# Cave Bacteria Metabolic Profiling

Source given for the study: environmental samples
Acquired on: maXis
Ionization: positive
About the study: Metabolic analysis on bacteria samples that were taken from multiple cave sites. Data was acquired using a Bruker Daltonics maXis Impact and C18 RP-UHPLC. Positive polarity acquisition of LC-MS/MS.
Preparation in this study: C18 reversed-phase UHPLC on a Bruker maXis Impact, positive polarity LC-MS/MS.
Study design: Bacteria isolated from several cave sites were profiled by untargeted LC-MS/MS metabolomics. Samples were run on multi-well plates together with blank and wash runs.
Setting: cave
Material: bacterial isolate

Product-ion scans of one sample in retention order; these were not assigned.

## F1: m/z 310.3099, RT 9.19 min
(97.065 9)
(98.984 12)
(102.089 11)
(109.031 9)
(111.121 7)
(115.076 8)
(116.102 6)
(133.058 8)
(133.099 9)
(135.037 7)
(139.081 11)
(142.116 11)
(142.141 6)
(143.123 7)
(145.092 8)
(147.117 9)
(149.021 8)
(154.145 8)
(161.136 8)
(168.859 6)
(171.082 8)
(179.043 7)
(180.108 8)
(187.141 7)
(197.957 7)
(198.039 6)
(203.176 6)
(219.868 7)
(226.074 6)
(229.127 8)
(236.873 7)
(247.164 6)
(264.042 7)
(266.140 7)
(268.313 7)
(310.308 100)

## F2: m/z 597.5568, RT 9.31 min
(102.064 13)
(118.044 19)
(131.093 15)
(132.083 13)
(133.078 15)
(135.053 19)
(135.118 13)
(165.121 16)
(184.075 15)
(191.107 14)
(211.092 13)
(218.082 16)
(244.996 14)
(247.241 13)
(265.005 13)
(295.278 13)
(312.316 19)
(327.223 17)
(329.251 13)
(340.371 17)
(342.316 13)
(345.283 26)
(359.310 15)
(371.108 13)
(394.281 14)
(439.063 13)
(448.304 13)
(483.236 13)
(549.298 13)
(550.245 13)
(557.998 15)
(579.547 21)
(581.558 16)
(594.851 13)
(595.378 13)
(597.561 100)

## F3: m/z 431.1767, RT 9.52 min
(91.026 7)
(99.043 8)
(102.087 5)
(106.051 7)
(111.079 6)
(121.067 5)
(127.085 6)
(131.962 6)
(134.064 6)
(135.115 5)
(143.081 7)
(164.978 6)
(165.121 5)
(187.075 8)
(194.815 6)
(206.162 5)
(228.994 6)
(229.160 6)
(234.962 5)
(272.924 7)
(277.981 5)
(289.170 6)
(290.260 6)
(304.002 5)
(321.218 6)
(336.121 6)
(341.181 5)
(354.365 6)
(370.305 7)
(413.236 5)
(414.659 6)
(415.145 9)
(415.340 6)
(416.160 25)
(420.032 8)
(431.175 100)

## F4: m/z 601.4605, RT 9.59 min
(102.079 2)
(121.065 2)
(136.083 2)
(149.137 2)
(154.044 2)
(162.909 2)
(165.024 2)
(199.136 2)
(253.282 2)
(267.172 2)
(273.150 2)
(277.084 2)
(283.302 2)
(293.149 2)
(293.207 2)
(301.131 2)
(307.126 2)
(316.183 2)
(318.254 2)
(325.977 2)
(327.229 2)
(330.175 2)
(355.185 3)
(385.037 2)
(389.371 2)
(395.099 2)
(405.234 2)
(443.067 2)
(461.250 2)
(477.002 2)
(521.149 2)
(535.527 2)
(557.181 2)
(558.004 4)
(595.340 2)
(601.461 100)

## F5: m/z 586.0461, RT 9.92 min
(101.976 12)
(103.039 18)
(114.055 14)
(123.114 12)
(125.100 12)
(169.008 14)
(196.088 15)
(199.111 12)
(203.182 14)
(204.976 16)
(207.094 13)
(207.996 12)
(219.144 12)
(228.012 15)
(251.019 15)
(267.945 12)
(274.937 11)
(279.175 14)
(280.839 12)
(320.033 13)
(330.996 12)
(371.219 12)
(393.986 19)
(394.791 14)
(394.966 16)
(433.989 14)
(441.309 13)
(457.977 14)
(474.003 16)
(475.983 23)
(494.006 12)
(537.988 12)
(558.012 100)
(559.022 23)
(583.389 12)
(586.042 44)

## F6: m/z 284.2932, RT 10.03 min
(81.069 57)
(90.948 61)
(96.092 49)
(97.065 45)
(102.095 53)
(105.072 53)
(107.086 96)
(116.104 46)
(119.083 63)
(121.099 78)
(130.073 44)
(133.104 51)
(134.106 44)
(137.092 43)
(143.088 68)
(144.067 51)
(145.105 91)
(147.087 45)
(157.101 63)
(173.129 74)
(174.101 45)
(174.140 53)
(183.120 63)
(185.129 72)
(197.135 72)
(201.127 71)
(215.145 61)
(216.154 47)
(217.157 63)
(226.167 70)
(229.157 54)
(240.155 61)
(241.162 100)
(245.202 55)
(282.230 47)
(284.294 90)

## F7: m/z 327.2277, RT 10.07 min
(93.072 7)
(97.103 11)
(98.985 8)
(107.085 8)
(125.062 7)
(125.131 8)
(135.115 8)
(142.124 9)
(149.026 7)
(158.955 7)
(165.991 7)
(175.033 9)
(179.138 12)
(181.115 7)
(194.111 8)
(210.157 8)
(210.884 9)
(222.173 7)
(227.179 8)
(228.892 7)
(230.863 7)
(233.225 7)
(236.035 7)
(250.163 7)
(256.259 7)
(256.873 10)
(264.268 7)
(281.155 8)
(281.192 11)
(282.282 8)
(284.298 14)
(302.089 10)
(310.097 7)
(325.208 17)
(325.335 10)
(327.225 100)

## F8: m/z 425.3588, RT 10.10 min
(109.098 8)
(111.081 10)
(123.081 8)
(123.116 8)
(124.091 8)
(146.073 8)
(167.042 9)
(168.998 10)
(169.034 8)
(174.994 8)
(177.059 11)
(179.005 9)
(196.929 9)
(197.088 10)
(199.007 7)
(218.077 8)
(233.146 7)
(266.198 7)
(281.118 9)
(283.259 7)
(285.179 7)
(286.153 7)
(313.252 8)
(315.130 7)
(342.198 9)
(365.277 9)
(366.184 9)
(367.194 7)
(367.906 7)
(378.033 9)
(381.310 7)
(382.316 8)
(394.195 9)
(405.214 8)
(423.274 9)
(425.357 100)

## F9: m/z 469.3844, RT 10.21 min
(116.072 6)
(118.091 9)
(132.110 6)
(148.117 7)
(154.081 7)
(162.899 8)
(163.148 10)
(164.117 6)
(179.184 8)
(193.118 8)
(194.122 5)
(225.122 7)
(238.872 7)
(258.181 7)
(269.034 7)
(283.165 7)
(287.177 6)
(293.112 6)
(293.221 6)
(301.195 7)
(312.103 8)
(322.249 6)
(329.169 9)
(344.151 9)
(351.252 6)
(355.185 6)
(370.313 6)
(375.244 6)
(422.313 7)
(435.207 7)
(464.192 6)
(467.222 6)
(467.337 10)
(467.522 6)
(467.552 9)
(469.384 100)

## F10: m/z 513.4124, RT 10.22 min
(81.072 5)
(154.084 6)
(165.116 7)
(190.907 6)
(201.096 6)
(209.984 5)
(211.147 6)
(221.090 6)
(229.160 6)
(233.077 6)
(235.901 5)
(238.943 6)
(251.145 7)
(256.267 8)
(290.833 7)
(297.196 8)
(305.248 6)
(308.134 6)
(311.294 6)
(343.222 10)
(347.277 6)
(349.238 8)
(358.320 5)
(376.250 6)
(387.213 7)
(415.924 6)
(419.238 6)
(465.392 6)
(467.998 6)
(469.329 7)
(469.387 5)
(471.371 5)
(489.891 6)
(511.250 5)
(511.412 5)
(513.411 100)

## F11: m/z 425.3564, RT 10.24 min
(87.046 7)
(142.079 8)
(161.012 6)
(167.014 7)
(167.071 8)
(180.995 12)
(181.943 6)
(183.106 10)
(193.240 6)
(195.062 6)
(199.000 7)
(215.140 8)
(224.106 6)
(240.090 7)
(243.127 8)
(247.064 6)
(251.145 6)
(256.020 8)
(265.155 6)
(267.172 7)
(279.113 8)
(280.116 6)
(285.035 7)
(288.168 7)
(314.193 8)
(323.148 8)
(327.148 7)
(360.204 6)
(361.276 6)
(383.207 6)
(408.293 6)
(409.403 6)
(422.317 12)
(423.246 8)
(423.319 6)
(425.358 100)

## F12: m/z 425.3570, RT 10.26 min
(95.089 13)
(98.096 14)
(109.104 11)
(121.109 10)
(123.116 10)
(128.967 9)
(131.086 11)
(143.114 10)
(147.113 10)
(157.104 11)
(170.215 9)
(185.009 8)
(191.998 9)
(193.190 9)
(194.197 10)
(198.103 10)
(198.139 15)
(201.094 10)
(211.152 15)
(217.276 11)
(219.064 10)
(231.187 10)
(237.118 10)
(266.243 11)
(295.174 9)
(310.203 9)
(325.112 12)
(344.796 9)
(350.339 9)
(360.212 9)
(365.095 9)
(365.243 12)
(367.255 10)
(423.318 9)
(423.365 11)
(425.358 100)

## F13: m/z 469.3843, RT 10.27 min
(135.097 7)
(148.929 7)
(149.096 7)
(151.069 9)
(161.136 9)
(177.130 7)
(179.000 7)
(183.946 8)
(189.013 8)
(191.143 7)
(221.093 7)
(229.112 7)
(231.078 7)
(233.119 7)
(237.093 8)
(237.219 8)
(280.739 8)
(293.122 8)
(294.127 7)
(298.187 10)
(298.342 9)
(299.087 7)
(304.235 8)
(322.138 7)
(331.231 9)
(342.997 9)
(346.115 10)
(359.118 7)
(364.013 8)
(381.128 7)
(424.394 7)
(441.241 8)
(449.834 7)
(466.537 9)
(467.539 7)
(469.382 100)

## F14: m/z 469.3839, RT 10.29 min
(64.014 5)
(133.104 5)
(158.054 6)
(165.065 6)
(181.142 6)
(198.999 5)
(212.141 6)
(216.106 6)
(219.064 6)
(231.175 5)
(233.119 10)
(246.102 6)
(257.032 5)
(257.115 6)
(259.185 5)
(273.115 5)
(295.096 5)
(297.114 6)
(301.130 6)
(301.164 5)
(303.147 6)
(336.847 6)
(355.661 6)
(365.254 6)
(367.354 6)
(377.056 6)
(379.290 5)
(425.271 7)
(429.220 7)
(449.265 5)
(466.370 5)
(466.469 5)
(466.534 10)
(467.194 6)
(467.364 6)
(469.384 100)

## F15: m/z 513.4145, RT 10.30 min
(105.034 9)
(125.096 10)
(130.909 10)
(165.134 10)
(166.093 8)
(176.021 10)
(181.945 7)
(188.910 8)
(190.111 8)
(191.913 12)
(211.142 10)
(213.165 9)
(217.098 8)
(228.231 8)
(229.153 8)
(256.263 8)
(257.106 9)
(283.259 14)
(286.079 8)
(287.187 8)
(294.031 11)
(339.205 9)
(344.220 9)
(345.246 9)
(349.237 8)
(351.239 9)
(358.264 9)
(362.199 8)
(379.821 8)
(406.797 13)
(408.788 8)
(427.808 8)
(469.320 10)
(510.320 8)
(511.375 11)
(513.414 100)

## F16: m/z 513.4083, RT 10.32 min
(107.048 6)
(111.077 6)
(116.143 5)
(119.085 5)
(130.067 6)
(143.076 6)
(154.081 6)
(166.053 5)
(168.031 6)
(176.074 7)
(181.959 6)
(186.910 7)
(190.909 8)
(206.080 6)
(256.260 6)
(273.076 6)
(283.263 6)
(284.275 5)
(287.119 7)
(321.243 5)
(327.231 5)
(336.796 6)
(343.210 7)
(353.132 5)
(359.149 6)
(363.793 8)
(381.817 7)
(396.024 6)
(430.031 5)
(469.354 6)
(470.342 8)
(471.268 6)
(471.402 6)
(494.013 6)
(511.812 6)
(513.411 100)

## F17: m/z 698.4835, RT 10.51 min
(111.043 10)
(111.115 7)
(116.115 8)
(119.086 7)
(133.083 7)
(156.957 6)
(168.116 6)
(175.088 7)
(190.899 6)
(191.906 8)
(195.112 8)
(211.089 7)
(228.950 7)
(243.189 10)
(267.191 7)
(321.245 12)
(322.243 6)
(327.230 7)
(331.208 6)
(342.780 7)
(349.269 6)
(351.237 6)
(359.206 6)
(367.198 6)
(373.218 8)
(385.283 6)
(389.336 6)
(445.170 9)
(445.221 6)
(485.335 6)
(508.171 6)
(523.470 6)
(531.372 6)
(577.497 6)
(685.939 7)
(698.486 100)

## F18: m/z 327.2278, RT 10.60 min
(91.051 5)
(98.033 5)
(98.991 4)
(99.993 7)
(102.093 5)
(116.966 4)
(121.106 4)
(123.057 4)
(124.022 4)
(124.084 6)
(129.069 4)
(141.093 5)
(143.085 4)
(147.081 5)
(167.984 5)
(170.051 4)
(185.876 4)
(186.223 5)
(187.900 5)
(192.009 5)
(202.893 5)
(208.085 5)
(209.115 4)
(211.100 6)
(217.095 4)
(217.863 5)
(230.870 7)
(231.882 4)
(235.896 4)
(241.123 4)
(247.095 4)
(253.900 4)
(309.218 7)
(325.211 8)
(325.246 5)
(327.229 100)

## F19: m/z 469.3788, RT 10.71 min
(89.059 6)
(109.108 10)
(115.091 5)
(124.049 5)
(125.058 6)
(128.030 5)
(132.103 6)
(141.062 5)
(154.084 6)
(162.996 5)
(168.059 5)
(184.046 5)
(184.881 5)
(189.123 5)
(190.089 5)
(199.033 5)
(209.855 5)
(231.036 5)
(241.055 6)
(253.115 5)
(255.178 5)
(286.076 7)
(287.176 23)
(292.938 5)
(305.123 5)
(305.175 5)
(324.082 6)
(341.184 5)
(343.216 5)
(378.958 5)
(387.667 7)
(465.966 5)
(466.543 11)
(467.293 7)
(467.355 5)
(469.383 100)

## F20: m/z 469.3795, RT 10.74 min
(104.972 9)
(105.987 7)
(114.089 8)
(127.985 7)
(142.990 9)
(151.969 8)
(168.033 9)
(169.032 7)
(172.116 8)
(172.991 14)
(177.006 7)
(177.170 8)
(190.997 7)
(201.019 7)
(211.141 8)
(213.121 9)
(217.042 7)
(239.770 8)
(241.064 7)
(254.990 8)
(278.184 7)
(287.172 28)
(302.155 6)
(317.205 7)
(326.064 6)
(336.227 8)
(336.802 7)
(337.158 6)
(338.169 8)
(340.164 7)
(341.181 8)
(354.979 7)
(387.166 8)
(421.251 6)
(467.368 8)
(469.382 100)

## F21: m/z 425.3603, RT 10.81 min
(95.085 13)
(109.065 12)
(116.978 22)
(119.976 13)
(131.002 12)
(140.010 25)
(140.999 15)
(155.011 12)
(159.002 13)
(160.990 13)
(166.027 12)
(167.036 12)
(169.033 23)
(170.997 16)
(174.993 34)
(175.149 12)
(176.988 25)
(178.993 13)
(183.046 13)
(183.072 12)
(185.009 19)
(191.002 13)
(193.042 13)
(199.033 16)
(199.069 12)
(203.035 18)
(223.094 18)
(229.050 11)
(231.069 12)
(271.881 14)
(332.219 12)
(339.188 11)
(341.199 15)
(367.229 12)
(423.298 13)
(425.356 100)

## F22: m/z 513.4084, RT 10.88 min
(90.979 8)
(135.085 9)
(146.020 8)
(153.133 11)
(158.084 8)
(177.048 9)
(190.874 9)
(190.899 13)
(211.158 8)
(228.234 9)
(241.935 8)
(256.263 15)
(259.162 9)
(269.112 8)
(269.167 9)
(274.091 9)
(279.126 7)
(283.261 18)
(287.171 15)
(287.837 11)
(288.958 9)
(289.120 9)
(300.085 8)
(305.178 8)
(325.213 8)
(328.242 9)
(329.086 8)
(337.143 11)
(343.222 29)
(354.126 10)
(400.952 8)
(431.215 8)
(444.273 8)
(469.374 16)
(470.375 10)
(513.412 100)

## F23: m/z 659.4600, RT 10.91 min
(90.975 3)
(133.085 3)
(167.948 4)
(170.960 3)
(177.101 3)
(185.118 3)
(213.098 3)
(216.182 3)
(233.131 3)
(245.053 3)
(248.018 3)
(256.258 3)
(267.107 3)
(267.959 3)
(279.987 3)
(280.074 3)
(291.226 3)
(305.237 3)
(309.178 3)
(325.149 3)
(326.096 3)
(327.229 4)
(365.131 3)
(376.258 4)
(419.250 5)
(427.171 3)
(449.046 3)
(457.182 3)
(491.062 3)
(491.272 3)
(527.270 3)
(533.969 3)
(543.315 3)
(590.239 3)
(657.416 3)
(659.460 100)

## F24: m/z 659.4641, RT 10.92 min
(133.088 7)
(163.117 5)
(173.061 8)
(197.125 6)
(209.127 7)
(210.027 7)
(225.883 5)
(247.206 5)
(256.930 6)
(281.129 5)
(283.035 6)
(323.205 5)
(323.248 6)
(330.042 5)
(333.202 5)
(343.015 5)
(351.240 5)
(351.896 7)
(366.117 5)
(377.948 5)
(381.050 5)
(385.115 6)
(405.226 6)
(409.105 5)
(419.260 13)
(419.344 5)
(420.297 5)
(449.100 5)
(491.181 5)
(491.274 6)
(495.255 7)
(495.293 5)
(501.659 5)
(531.308 5)
(614.125 5)
(659.463 100)

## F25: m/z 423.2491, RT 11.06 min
(126.965 34)
(128.977 29)
(153.024 23)
(154.029 36)
(156.978 30)
(158.993 35)
(159.997 23)
(161.997 26)
(167.017 28)
(167.041 54)
(170.996 64)
(173.004 35)
(174.993 42)
(176.980 39)
(177.009 37)
(181.052 48)
(184.988 36)
(185.012 100)
(187.002 23)
(189.003 48)
(190.997 40)
(199.001 35)
(199.022 32)
(200.994 24)
(215.035 33)
(219.047 24)
(221.058 39)
(223.142 25)
(233.073 27)
(237.108 24)
(271.121 26)
(300.099 25)
(341.199 51)
(343.193 39)
(359.214 24)
(421.234 42)

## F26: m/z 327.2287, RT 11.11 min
(105.070 7)
(107.050 5)
(115.941 4)
(116.973 8)
(118.965 9)
(126.965 5)
(157.106 5)
(191.932 5)
(192.875 10)
(192.908 6)
(195.096 4)
(210.883 12)
(211.116 6)
(212.876 8)
(213.020 5)
(215.890 26)
(217.889 6)
(219.900 8)
(227.026 4)
(228.896 10)
(230.865 11)
(233.902 13)
(235.894 9)
(238.877 8)
(242.873 5)
(243.885 7)
(244.885 5)
(245.876 7)
(249.130 5)
(251.909 5)
(256.266 6)
(261.896 10)
(261.983 5)
(263.889 6)
(325.210 13)
(327.228 100)

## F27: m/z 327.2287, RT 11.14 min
(98.982 6)
(115.963 11)
(118.967 10)
(128.960 5)
(133.104 5)
(137.984 5)
(141.861 8)
(147.081 6)
(187.154 5)
(192.873 7)
(202.877 6)
(210.884 15)
(210.919 6)
(215.888 16)
(217.887 12)
(219.880 9)
(220.870 6)
(222.864 13)
(228.895 18)
(230.867 13)
(232.862 6)
(233.901 19)
(234.902 9)
(235.893 6)
(238.880 8)
(239.882 5)
(240.870 6)
(240.898 5)
(243.882 25)
(245.884 8)
(251.910 7)
(253.911 13)
(263.902 5)
(281.132 5)
(325.212 13)
(327.227 100)

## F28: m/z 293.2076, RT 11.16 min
(91.055 5)
(98.962 8)
(115.963 100)
(116.967 7)
(117.960 49)
(119.957 15)
(119.974 5)
(123.063 5)
(127.959 7)
(133.974 9)
(135.972 6)
(136.996 9)
(149.099 5)
(155.087 5)
(155.982 5)
(167.004 5)
(168.002 4)
(171.113 5)
(183.116 4)
(185.976 4)
(192.139 5)
(195.093 5)
(205.073 5)
(211.945 9)
(214.001 6)
(217.021 5)
(222.108 5)
(229.957 12)
(231.959 5)
(247.966 5)
(252.271 6)
(264.210 7)
(271.091 5)
(274.183 6)
(278.113 5)
(293.205 6)

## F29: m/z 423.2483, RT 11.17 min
(116.971 43)
(131.000 34)
(140.987 36)
(145.020 38)
(146.978 58)
(158.994 52)
(160.986 36)
(163.982 29)
(165.020 31)
(168.998 61)
(170.996 54)
(172.988 42)
(173.010 37)
(174.018 29)
(174.987 100)
(175.005 72)
(176.979 34)
(177.003 34)
(181.051 62)
(183.042 31)
(185.010 87)
(189.005 49)
(191.004 45)
(199.001 43)
(199.026 75)
(203.022 32)
(203.046 33)
(213.038 34)
(217.035 38)
(241.074 42)
(297.158 32)
(321.144 31)
(341.198 58)
(359.210 37)
(379.204 39)
(421.234 40)

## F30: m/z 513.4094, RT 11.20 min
(105.991 9)
(115.958 9)
(145.103 12)
(175.997 9)
(177.072 13)
(177.988 10)
(195.068 10)
(203.145 10)
(215.105 11)
(217.115 13)
(218.071 10)
(233.183 12)
(243.900 11)
(249.049 10)
(256.263 16)
(261.985 10)
(283.263 34)
(284.262 13)
(285.266 11)
(292.156 11)
(307.823 9)
(311.030 11)
(327.217 11)
(329.172 10)
(343.185 13)
(345.238 9)
(348.248 10)
(368.109 11)
(430.262 10)
(443.490 9)
(445.057 9)
(469.375 11)
(470.401 11)
(495.043 11)
(511.306 22)
(513.411 100)
